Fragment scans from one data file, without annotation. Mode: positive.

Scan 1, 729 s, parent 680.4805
mz,intensity
663.4500,89
607.3936,100
551.3276,70
473.8641,23
367.0218,25
337.3820,26
212.0362,22
181.8193,20
75.9179,19
50.0805,18

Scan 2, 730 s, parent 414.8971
mz,intensity
311.7686,3
250.1227,3
218.9420,15
120.9657,100
91.9069,3

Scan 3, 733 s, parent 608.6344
mz,intensity
608.6276,52
590.6183,76
407.7456,33
268.2992,100
100.1266,23

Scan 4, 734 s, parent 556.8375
mz,intensity
344.0443,6
262.9059,100
244.8961,8
164.9300,10
76.9613,4
59.9123,4

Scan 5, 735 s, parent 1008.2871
mz,intensity
714.3420,100
576.7090,92
349.9348,100
283.5580,79
130.6549,77
93.6590,69

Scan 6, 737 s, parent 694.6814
mz,intensity
632.6288,93
384.3153,28
361.0845,25
340.2691,24
304.1464,22
288.7172,26
264.2675,100
176.8370,23
149.8609,22
93.9864,24

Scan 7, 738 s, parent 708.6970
mz,intensity
601.1768,15
548.3219,14
544.0233,15
491.1517,17
428.2637,16
302.7682,14
218.9421,55
120.9657,34
70.0974,11
59.0604,100

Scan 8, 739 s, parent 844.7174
mz,intensity
647.6302,18
439.5079,11
313.2721,17
184.0728,100

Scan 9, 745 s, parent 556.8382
mz,intensity
550.0673,6
424.1678,6
311.2521,5
294.7049,6
262.9060,100
205.0304,5
164.9299,8
117.0643,6
72.0197,4

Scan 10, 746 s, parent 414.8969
mz,intensity
384.7342,3
218.9420,17
120.9658,100
65.0938,2

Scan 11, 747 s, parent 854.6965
mz,intensity
854.6851,75
795.6132,100
786.1227,42
718.1974,38
645.1873,37
228.8281,34
184.9395,42
86.0963,40
67.0026,27

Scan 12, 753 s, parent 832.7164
mz,intensity
832.7111,7
184.0728,100

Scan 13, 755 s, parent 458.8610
mz,intensity
347.3423,4
262.9062,100
244.8955,8
224.2771,4
164.9296,16
95.9783,3

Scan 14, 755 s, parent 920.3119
mz,intensity
589.9902,52
459.2791,42
295.1021,63
239.0929,100
221.0838,67
150.9470,42
77.8976,32
68.9700,33

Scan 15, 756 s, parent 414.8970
mz,intensity
361.1288,3
218.9423,16
184.1357,3
120.9658,100

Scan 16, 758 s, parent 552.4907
mz,intensity
541.4489,87
410.4476,69
253.1950,100
240.1757,65
85.0665,57
80.8985,73

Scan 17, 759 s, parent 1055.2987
mz,intensity
429.0844,29
359.0269,61
356.0701,49
355.0690,100
300.0601,33
299.0609,80
240.0944,19
239.0934,56
225.0426,26
221.0839,26

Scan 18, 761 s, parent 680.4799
mz,intensity
663.4465,70
607.3859,100
551.3276,83
548.5313,30
504.7983,27
298.1412,25
255.7437,28
251.2612,30
117.9022,22

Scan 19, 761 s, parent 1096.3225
mz,intensity
952.5015,100
750.4005,97
451.4465,94
314.3803,85
223.1283,98
222.8320,76
86.8866,84

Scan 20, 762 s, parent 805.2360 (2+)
mz,intensity
666.5850,18
429.0897,23
371.0997,49
359.0284,29
357.0676,34
356.0708,34
355.0683,100
300.0600,18
299.0617,52
223.0634,35

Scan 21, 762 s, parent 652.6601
mz,intensity
652.6657,52
634.6429,100
581.9606,53
524.2665,45
495.9013,42
345.9939,40
339.2881,40
317.3643,43
187.1542,37
131.0056,40

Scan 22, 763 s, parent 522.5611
mz,intensity
522.5590,100
294.0954,13
147.8631,11
107.9819,11
92.0423,11

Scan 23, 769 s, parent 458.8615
mz,intensity
390.2101,5
339.9683,4
262.9062,100
244.8958,9
189.2067,4
164.9298,33
148.0724,4
56.0530,3

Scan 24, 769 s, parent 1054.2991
mz,intensity
540.2167,43
438.4035,51
355.0691,100
299.0584,54

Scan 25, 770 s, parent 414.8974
mz,intensity
402.4833,3
358.6640,3
218.9418,16
176.0768,4
120.9657,100

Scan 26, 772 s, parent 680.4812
mz,intensity
663.4477,82
607.3939,100
551.3288,62
237.2053,24
192.8431,23
191.8253,23
99.9796,22
81.9971,19

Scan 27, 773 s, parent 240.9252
mz,intensity
193.6569,5
142.9477,100
124.9368,5
123.3642,4
117.0206,5
91.2951,3
87.1257,4
65.7924,3
56.4310,3
54.4544,3

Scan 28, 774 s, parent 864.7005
mz,intensity
390.2682,16
197.0803,100
196.0723,26
167.0068,16
127.9993,16
75.1099,14

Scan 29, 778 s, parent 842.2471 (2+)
mz,intensity
430.0886,20
429.0892,28
371.1014,27
359.0277,33
357.0653,19
356.0676,40
355.0692,100
299.0593,49
285.0090,18
223.0629,31

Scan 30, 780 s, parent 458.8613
mz,intensity
423.3711,5
406.7131,4
302.0458,4
262.9320,7
262.9061,100
262.8827,3
244.8967,16
164.9300,35
162.0463,4
108.9301,4

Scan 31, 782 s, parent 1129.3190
mz,intensity
821.5972,35
602.2807,41
429.0878,63
415.0347,38
359.0249,46
356.0695,37
355.0694,100
300.0623,46
299.0628,59
239.0939,75

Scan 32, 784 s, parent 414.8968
mz,intensity
218.9425,15
122.9263,3
120.9657,100
78.8756,2
63.0797,2

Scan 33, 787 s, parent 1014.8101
mz,intensity
539.5737,12
444.7014,12
391.7234,14
378.8156,12
252.2203,14
184.0731,100
92.9836,11

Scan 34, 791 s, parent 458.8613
mz,intensity
262.9059,100
244.8948,6
164.9301,28

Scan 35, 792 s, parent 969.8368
mz,intensity
677.4791,5
293.7437,4
184.0728,100
69.0904,3

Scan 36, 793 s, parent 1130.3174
mz,intensity
270.7572,89
194.0981,100
116.9889,92
95.8946,73

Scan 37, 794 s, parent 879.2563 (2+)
mz,intensity
1243.5271,18
429.0873,28
371.1016,41
359.0261,48
357.0674,21
356.0721,37
355.0685,100
299.0615,48
285.0092,23
223.0635,24

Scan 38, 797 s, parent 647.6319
mz,intensity
647.6319,100
128.9118,79
91.2924,81
80.5645,76
76.6930,76
72.0910,70

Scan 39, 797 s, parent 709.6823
mz,intensity
472.1365,100
339.2900,88
286.7438,72
196.8103,60
82.0694,64

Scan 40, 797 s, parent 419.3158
mz,intensity
314.7815,28
149.0229,55
148.8209,30
85.1009,100
71.0855,85
57.0700,66

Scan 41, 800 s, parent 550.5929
mz,intensity
550.5862,100
352.3634,10
330.3432,13
322.3060,13
232.1099,10
116.8888,9

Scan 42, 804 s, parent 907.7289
mz,intensity
867.4522,100
733.1599,87
544.9015,94
427.1005,86
410.7645,84
159.9560,94
156.0896,78
118.9467,91
83.9917,77

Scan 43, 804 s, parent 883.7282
mz,intensity
630.5385,44
493.7591,56
280.1440,39
263.8622,40
198.0845,75
197.0805,100
103.0631,34
76.0631,36

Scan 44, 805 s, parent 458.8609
mz,intensity
262.9061,100
244.8953,12
185.1280,5
164.9293,26
114.1538,5

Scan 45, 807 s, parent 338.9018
mz,intensity
164.8065,2
142.9477,100

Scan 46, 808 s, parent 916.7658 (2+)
mz,intensity
1440.7395,26
372.1003,22
359.0276,52
357.0644,36
356.0700,60
355.0694,100
300.0616,27
299.0605,55
285.0092,28
184.0723,28

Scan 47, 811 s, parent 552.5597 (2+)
mz,intensity
1017.9711,9
900.8603,9
837.4714,10
617.0859,8
552.5580,100
544.0472,17
543.5473,12
415.9229,18
312.2892,23
268.2995,11

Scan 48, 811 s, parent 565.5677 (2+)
mz,intensity
1059.0275,9
776.1494,9
580.1724,8
565.5607,100
543.0710,8
537.5272,9
358.6428,7
338.3025,10
312.2891,15
268.3005,13

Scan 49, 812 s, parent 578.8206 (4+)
mz,intensity
2080.9805,14
1807.9453,12
627.1849,10
595.9957,11
524.3749,11
382.8656,100
338.3025,14
284.8883,33
268.2984,10
199.9636,9

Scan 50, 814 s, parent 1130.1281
mz,intensity
1130.1146,57
605.5931,63
579.5768,100
230.8698,26
222.0307,28

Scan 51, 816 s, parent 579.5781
mz,intensity
579.5750,100
566.1044,11
429.9353,17
392.4785,10
341.3475,11
338.3031,20
268.2995,17
140.8455,10

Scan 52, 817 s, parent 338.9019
mz,intensity
240.9249,3
142.9476,100

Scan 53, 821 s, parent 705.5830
mz,intensity
705.5817,100
597.6683,10
63.9145,8
54.0832,8

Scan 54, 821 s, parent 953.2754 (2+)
mz,intensity
430.0900,16
429.0882,53
371.1015,26
359.0274,32
357.0687,17
356.0708,42
355.0683,100
299.0616,48
285.0101,30
225.0417,18

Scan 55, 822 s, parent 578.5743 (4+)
mz,intensity
1995.8491,8
648.8361,6
578.5728,38
557.9263,7
382.8644,100
284.8885,23
195.0997,4
188.0300,4
183.6162,4
164.9288,4

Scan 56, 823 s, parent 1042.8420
mz,intensity
622.4590,13
591.9758,15
184.0727,100
93.0106,10

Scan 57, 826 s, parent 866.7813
mz,intensity
577.5178,51
551.4987,100
313.2726,49
226.0210,28
92.9359,26
92.0071,34

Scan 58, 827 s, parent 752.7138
mz,intensity
727.5972,20
717.6687,54
578.8998,17
526.3530,15
479.4421,25
341.3025,26
313.2726,59
262.9056,100
185.9729,13
165.0565,15

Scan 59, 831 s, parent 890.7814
mz,intensity
577.5145,100
447.0046,67
344.2080,53
211.0333,62

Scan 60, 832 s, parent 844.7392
mz,intensity
638.8923,63
523.4677,100
221.2171,57
144.0828,59

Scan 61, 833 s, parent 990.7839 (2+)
mz,intensity
1441.5535,17
429.0877,31
372.0997,18
371.1012,27
359.0289,35
357.0681,31
356.0694,38
355.0681,100
299.0614,42
285.0089,27

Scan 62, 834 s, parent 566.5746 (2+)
mz,intensity
662.0287,5
566.5717,100
564.9885,6
430.4431,7
340.3187,8
312.2891,8
268.2984,9
210.2531,6
100.2922,5
91.2927,6

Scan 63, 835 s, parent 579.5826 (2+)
mz,intensity
792.8492,5
579.5800,100
571.0784,5
570.5758,10
429.9390,5
340.3179,15
338.3031,9
322.9279,5
268.2991,15
91.2939,5

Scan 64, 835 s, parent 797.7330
mz,intensity
705.8357,59
703.9537,52
551.4929,100
524.4633,73
508.9096,51
452.0041,57
355.1138,47
337.9461,48
271.7808,48
104.0860,39

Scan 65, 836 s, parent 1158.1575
mz,intensity
1020.4971,46
607.6135,61
605.6012,100
489.7627,42
228.9932,41
91.0120,40

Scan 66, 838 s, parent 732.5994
mz,intensity
686.4866,28
589.8206,29
445.2774,51
321.3169,31
256.2461,29
192.9983,100
185.7843,31
174.9877,43
120.9773,77
55.0181,58

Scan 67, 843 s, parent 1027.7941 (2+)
mz,intensity
2049.6863,14
429.0898,24
371.1015,18
360.0282,16
359.0277,48
357.0672,18
356.0680,44
355.0692,100
299.0593,40
285.0086,29

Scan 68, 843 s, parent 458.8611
mz,intensity
387.1216,4
384.9055,4
339.0704,4
262.9058,100
244.8956,9
164.9290,24
143.1757,4
81.8716,4
72.9544,4
71.0095,3

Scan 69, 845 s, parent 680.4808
mz,intensity
663.4498,59
635.6871,18
628.4227,17
607.3906,100
554.9798,17
551.3226,51
495.2612,27
448.8028,16
110.9617,15

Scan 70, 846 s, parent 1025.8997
mz,intensity
904.7463,7
767.2489,9
654.2041,7
454.0891,7
184.0728,100
154.9866,6
119.8622,6

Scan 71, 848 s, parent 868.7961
mz,intensity
618.4313,35
579.5278,33
551.5006,100
526.2393,28
490.7792,29
417.9412,29
165.1255,25
116.9633,26
85.9625,24

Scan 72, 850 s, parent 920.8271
mz,intensity
917.2396,36
672.9364,36
615.9742,41
605.5519,52
603.5319,100
577.5166,36
567.9117,32
400.3410,33
381.7462,33
88.8702,32

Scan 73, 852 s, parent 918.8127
mz,intensity
766.1235,56
643.6791,61
603.5308,99
577.5180,100
196.1655,45
78.9768,37

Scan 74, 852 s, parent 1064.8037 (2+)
mz,intensity
2066.7454,18
429.0860,22
372.1013,19
371.1005,31
360.0285,21
359.0284,40
356.0698,37
355.0684,100
299.0616,47
285.0081,17

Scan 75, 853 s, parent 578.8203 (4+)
mz,intensity
1746.8851,10
486.4847,7
482.3312,6
387.7408,7
382.9090,9
382.8644,100
364.8550,6
284.8879,18
262.9090,5
164.9290,8

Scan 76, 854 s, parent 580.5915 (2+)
mz,intensity
618.1675,14
580.5880,100
571.5903,18
384.8669,15
340.3193,29
190.3715,12
134.5034,17
117.3683,13

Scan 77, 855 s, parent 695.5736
mz,intensity
695.5643,100
564.6398,31
564.4756,27
366.4327,31
327.2309,25
302.9183,26
301.7068,31
297.1892,29

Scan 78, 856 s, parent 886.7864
mz,intensity
293.0316,86
187.3734,100
109.8469,79
66.7858,71

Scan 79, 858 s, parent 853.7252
mz,intensity
853.7236,100
380.8420,11
248.1581,10
177.0129,8
148.1601,8
115.9251,9

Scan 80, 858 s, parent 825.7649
mz,intensity
681.5425,34
580.5225,100
579.5214,58
552.4940,80
551.4940,64
550.4872,38
526.4725,50
525.4789,38
524.4715,48
79.0745,30

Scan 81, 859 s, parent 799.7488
mz,intensity
554.5098,43
553.5087,40
552.5003,17
526.4766,72
525.4760,100
524.4736,52
523.4702,14
425.6676,15
323.1701,14
228.2412,16

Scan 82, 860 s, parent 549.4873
mz,intensity
549.4861,94
244.8462,63
138.2329,52
94.6845,64
91.2942,100
84.7177,57
66.4561,49
54.2599,45
50.8119,51

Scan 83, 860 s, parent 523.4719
mz,intensity
462.1570,100
231.1535,72
112.7130,76
96.3031,73

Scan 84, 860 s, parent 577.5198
mz,intensity
554.0889,90
446.3423,86
417.9317,87
396.0570,97
256.1236,100
226.0695,85
218.7676,90

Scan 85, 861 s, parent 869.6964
mz,intensity
869.7045,100
654.2965,78
360.6761,71
121.1112,64
96.9126,61
79.0731,77
78.0167,66
75.0005,60

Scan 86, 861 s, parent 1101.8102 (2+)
mz,intensity
776.3777,18
468.6014,20
429.0874,20
371.1004,27
359.0271,43
357.0714,16
356.0712,41
355.0687,100
299.0599,39
266.9480,15

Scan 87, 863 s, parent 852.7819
mz,intensity
581.5294,89
580.5248,100
578.5121,69
552.4954,82
551.4902,54
428.7674,49
374.1056,47
355.9698,49
113.1366,40

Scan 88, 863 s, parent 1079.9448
mz,intensity
700.9191,6
349.0049,6
244.8589,7
236.9605,5
184.0729,100

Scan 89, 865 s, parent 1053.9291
mz,intensity
410.3271,10
355.9090,9
352.3513,8
318.3777,8
277.8015,8
193.9002,8
184.0728,100
102.0442,11

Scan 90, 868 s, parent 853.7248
mz,intensity
853.7190,100
739.2167,14
707.8298,14
528.1783,12
503.3079,13
207.8212,12
130.8975,12

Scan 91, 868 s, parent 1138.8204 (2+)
mz,intensity
1617.8928,25
430.0891,23
429.0897,33
371.1015,28
359.0277,50
357.0654,19
356.0688,40
355.0678,100
299.0623,25
285.0093,32

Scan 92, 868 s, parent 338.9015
mz,intensity
240.9234,3
142.9477,100
121.0252,2

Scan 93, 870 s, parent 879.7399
mz,intensity
879.7330,100
348.8968,30
295.3529,26
253.7849,28
180.9531,24
97.8695,23
67.0083,19

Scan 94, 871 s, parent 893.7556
mz,intensity
893.7483,100
363.9178,24
262.1536,22
208.9478,20
73.0927,16
70.9782,17

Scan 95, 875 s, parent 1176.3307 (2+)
mz,intensity
2124.2856,43
1982.5498,35
1881.1844,34
430.0891,28
371.0998,29
359.0282,54
357.0688,30
356.0705,52
355.0710,100
299.0609,47

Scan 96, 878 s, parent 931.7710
mz,intensity
931.7615,100
840.2406,44
719.8004,45
487.7788,47
462.2771,39
439.2988,41
266.8806,43
242.1044,38

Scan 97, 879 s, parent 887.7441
mz,intensity
887.7512,100
536.6178,21
382.2790,20
301.3109,19
152.9766,17
124.1363,17
109.8699,18

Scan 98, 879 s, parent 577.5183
mz,intensity
577.5183,100
311.9199,32
182.9668,32
136.1147,30

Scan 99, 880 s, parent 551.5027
mz,intensity
551.5044,100
484.2946,32
436.2347,32
282.3309,30
95.0856,28

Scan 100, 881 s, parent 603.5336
mz,intensity
603.5272,100
340.3515,57
326.0568,61
212.0996,52
195.0860,52
94.9943,48
74.0938,50
63.9287,41

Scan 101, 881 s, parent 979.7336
mz,intensity
881.7554,100
207.9745,10
191.9833,10
90.9023,8

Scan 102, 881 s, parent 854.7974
mz,intensity
582.5436,11
581.5294,85
580.5251,100
579.5229,78
578.5185,27
555.5118,35
554.5096,65
553.5088,57
552.5035,17
407.1083,9

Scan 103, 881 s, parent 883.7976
mz,intensity
626.5149,100
435.4483,33
398.1326,32
389.1808,32
229.9704,39
75.0091,23
74.9622,24

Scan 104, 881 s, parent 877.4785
mz,intensity
604.5366,45
603.5321,19
578.5208,100
577.5172,52
266.2542,3
265.2516,7
109.1008,3
95.0852,4
83.0853,4
81.0697,3

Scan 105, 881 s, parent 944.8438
mz,intensity
412.3077,91
338.1198,100
199.2478,81
164.9992,84
131.8472,76
87.8840,75

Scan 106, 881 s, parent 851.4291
mz,intensity
606.5504,4
578.5206,100
577.5173,48
552.5053,59
551.5017,30
550.4875,5
239.2354,7
109.1007,4
95.0852,5
81.0696,3

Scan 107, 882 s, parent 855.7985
mz,intensity
599.4995,100
582.5341,34
580.5236,29
577.5200,31
573.4901,81
555.5154,29
554.5098,22
551.5055,40
238.0782,18
95.0836,47

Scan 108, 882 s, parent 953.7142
mz,intensity
855.7361,100
435.1801,19
282.9466,19
258.8250,16
256.9227,19
245.1588,17
111.9133,20
73.8749,14

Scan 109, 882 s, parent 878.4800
mz,intensity
605.5399,46
604.5358,37
603.5317,7
579.5237,100
578.5208,86
577.5158,27
266.2552,5
265.2518,7
95.0853,5
83.0853,5

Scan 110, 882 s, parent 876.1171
mz,intensity
605.5495,3
603.5327,43
577.5172,100
575.5032,4
265.2510,5
95.0853,3

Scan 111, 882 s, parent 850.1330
mz,intensity
605.5425,2
579.5320,3
577.5173,100
551.5020,60
549.4868,7
265.2513,2
239.2363,6
95.0852,2
83.0851,2
81.0698,2

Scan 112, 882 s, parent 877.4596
mz,intensity
606.5522,4
604.5364,47
603.5323,17
578.5205,100
577.5172,49
576.5038,3
265.2513,6
97.1010,3
95.0852,5
83.0853,4

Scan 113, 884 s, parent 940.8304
mz,intensity
320.7800,83
135.4322,55
118.6474,64
91.2928,100
89.2486,57
87.0636,60
78.3259,51
73.5293,51
73.3990,49

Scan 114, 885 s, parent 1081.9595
mz,intensity
896.8465,13
852.2856,14
388.4650,13
184.0729,100
90.9880,10

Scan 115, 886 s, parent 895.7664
mz,intensity
895.7697,100
748.5519,10
613.5138,13
585.9779,11
112.0537,9

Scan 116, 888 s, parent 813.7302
mz,intensity
813.7239,100
747.7988,13
519.3632,17
513.2957,13
512.6003,15
147.0039,10
85.0018,10
62.0574,8

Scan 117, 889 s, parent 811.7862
mz,intensity
565.5449,89
537.5081,100
438.8455,50
288.6854,44
267.3281,52
200.0963,45
117.9198,46
107.0904,43
85.1008,52
71.0855,47

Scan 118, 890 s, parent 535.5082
mz,intensity
361.6191,62
248.5686,54
228.3852,56
91.2945,100
65.4898,58
62.5624,53
51.4610,43
51.2093,54
50.2855,42

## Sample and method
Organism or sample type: Homo sapiens
Mass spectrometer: Thermo Q Exactive Orbitrap
Sample: genotype: empty vector control; extract: butanol-methanol 1:1; strain: CWR22res; material: prostate cancer cells; chromatography: Reversed phase; Acquity CSH C18 (100 x 2.1mm, 1.7um); condition: CWR22res_EV
Project: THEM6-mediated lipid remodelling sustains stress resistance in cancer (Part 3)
